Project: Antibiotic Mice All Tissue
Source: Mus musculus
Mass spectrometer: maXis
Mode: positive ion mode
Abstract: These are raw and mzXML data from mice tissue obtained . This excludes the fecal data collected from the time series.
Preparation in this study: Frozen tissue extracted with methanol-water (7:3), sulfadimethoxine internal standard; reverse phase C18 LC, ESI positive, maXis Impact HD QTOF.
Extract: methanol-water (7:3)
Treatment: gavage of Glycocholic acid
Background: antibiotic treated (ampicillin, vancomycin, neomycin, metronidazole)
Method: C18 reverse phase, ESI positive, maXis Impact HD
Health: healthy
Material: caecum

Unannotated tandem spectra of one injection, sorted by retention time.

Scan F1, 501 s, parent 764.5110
{764.510, 24}, {666.436, 5}, {627.538, 6}, {624.523, 9}, {623.493, 19}, {485.370, 4}, {339.292, 4}, {279.266, 3}, {213.158, 3}, {186.068, 4}, {185.071, 6}, {184.071, 100}, {146.984, 5}, {145.101, 5}

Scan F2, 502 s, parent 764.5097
{666.453, 4}, {627.535, 7}, {624.500, 6}, {623.503, 14}, {459.257, 4}, {311.277, 4}, {233.140, 4}, {187.076, 5}, {186.080, 7}, {185.076, 13}, {184.071, 100}, {180.065, 4}, {101.065, 4}, {83.084, 4}

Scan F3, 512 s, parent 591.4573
{591.461, 100}, {341.302, 5}, {321.245, 34}, {294.213, 23}, {293.207, 43}, {275.277, 6}, {203.013, 6}, {191.185, 7}, {178.907, 6}, {133.097, 6}, {108.091, 6}

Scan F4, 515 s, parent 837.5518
{653.590, 9}, {651.546, 8}, {577.516, 20}, {340.262, 6}, {333.303, 5}, {247.238, 7}, {193.114, 5}, {186.073, 5}, {185.076, 12}, {184.072, 100}, {135.121, 5}, {111.122, 5}, {95.087, 7}

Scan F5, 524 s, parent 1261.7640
{690.243, 2}, {573.521, 5}, {528.193, 3}, {431.205, 2}, {368.151, 5}, {367.144, 30}, {366.138, 100}, {205.086, 8}, {204.086, 29}, {204.060, 2}, {187.077, 2}, {186.077, 6}, {138.056, 5}

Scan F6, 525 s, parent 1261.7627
{573.534, 3}, {367.144, 20}, {366.139, 100}, {366.062, 4}, {366.033, 3}, {204.086, 12}, {186.073, 6}, {184.073, 2}, {144.070, 3}

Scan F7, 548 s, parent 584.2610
{300.140, 15}, {299.138, 100}, {287.135, 6}, {286.129, 16}, {271.143, 5}, {269.102, 6}, {228.117, 4}, {227.116, 4}, {198.133, 5}, {195.112, 5}, {185.129, 4}, {183.115, 5}, {157.102, 7}, {133.099, 4}

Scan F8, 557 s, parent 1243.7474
{690.226, 4}, {555.463, 4}, {522.423, 4}, {400.343, 4}, {367.140, 15}, {366.137, 100}, {366.095, 4}, {204.088, 16}, {186.076, 5}, {168.065, 4}, {138.055, 5}, {126.052, 7}

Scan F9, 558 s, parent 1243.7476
{807.557, 3}, {536.500, 3}, {367.132, 16}, {366.137, 100}, {366.091, 5}, {204.086, 25}, {126.061, 3}

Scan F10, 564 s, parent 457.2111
{457.211, 6}, {247.103, 37}, {246.101, 100}, {246.069, 8}, {233.078, 6}, {220.093, 10}, {219.089, 10}, {196.081, 10}, {194.061, 10}, {171.069, 6}, {169.023, 6}, {165.089, 12}, {146.061, 15}, {142.068, 8}

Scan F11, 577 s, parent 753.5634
{392.282, 6}, {387.284, 4}, {362.275, 12}, {361.270, 18}, {269.220, 6}, {185.076, 6}, {184.073, 100}, {176.137, 4}, {150.136, 5}, {137.079, 5}, {121.109, 6}, {119.085, 11}, {107.087, 6}, {97.066, 7}

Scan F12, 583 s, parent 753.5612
{611.537, 6}, {392.286, 5}, {390.272, 6}, {387.306, 6}, {385.273, 5}, {362.285, 7}, {361.272, 51}, {308.299, 5}, {269.222, 5}, {266.274, 5}, {184.073, 100}, {175.142, 5}, {133.099, 10}, {129.055, 6}

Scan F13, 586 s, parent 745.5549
{604.536, 11}, {603.529, 11}, {386.275, 7}, {385.270, 35}, {364.252, 7}, {361.278, 8}, {354.287, 7}, {291.269, 4}, {201.168, 5}, {185.077, 12}, {184.073, 100}, {184.021, 5}, {133.104, 5}, {99.080, 4}

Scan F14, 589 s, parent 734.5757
{573.526, 15}, {572.528, 29}, {555.517, 58}, {554.514, 100}, {536.500, 13}, {518.488, 13}, {300.287, 37}, {283.280, 17}, {282.278, 93}, {272.255, 17}, {265.253, 13}, {264.265, 30}, {252.270, 13}, {184.071, 38}

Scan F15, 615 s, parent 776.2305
{429.087, 30}, {415.039, 15}, {373.086, 17}, {372.101, 28}, {371.106, 26}, {371.078, 20}, {360.027, 18}, {359.021, 57}, {356.066, 29}, {355.068, 100}, {299.062, 43}, {225.043, 18}, {223.062, 57}, {184.070, 36}

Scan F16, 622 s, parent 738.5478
{738.548, 100}, {599.493, 3}, {434.242, 2}, {433.233, 2}, {353.124, 2}, {337.281, 2}, {330.277, 3}, {313.269, 2}, {223.153, 2}, {189.049, 2}, {184.076, 2}, {123.047, 2}, {118.121, 2}, {79.061, 2}

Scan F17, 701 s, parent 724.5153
{687.452, 12}, {686.438, 30}, {686.365, 6}, {685.435, 100}, {681.484, 7}, {561.521, 5}, {259.014, 5}, {219.216, 6}, {157.103, 6}, {138.097, 6}, {135.003, 8}

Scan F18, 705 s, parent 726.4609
{687.437, 12}, {686.434, 39}, {685.431, 100}, {685.332, 4}

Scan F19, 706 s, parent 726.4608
{687.445, 11}, {686.440, 49}, {685.435, 100}

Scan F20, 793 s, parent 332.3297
{332.329, 17}, {242.277, 6}, {241.273, 15}, {240.268, 98}, {136.112, 4}, {92.059, 23}, {91.056, 100}, {73.078, 4}

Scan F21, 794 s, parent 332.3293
{332.328, 16}, {241.272, 15}, {240.269, 66}, {218.869, 11}, {104.061, 6}, {92.057, 8}, {91.056, 100}, {91.033, 5}

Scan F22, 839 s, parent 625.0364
{623.033, 25}, {622.030, 100}, {558.020, 4}, {541.008, 3}, {540.005, 12}, {477.990, 6}, {475.999, 2}, {455.985, 2}, {415.970, 2}, {413.979, 2}, {393.971, 4}, {331.952, 3}
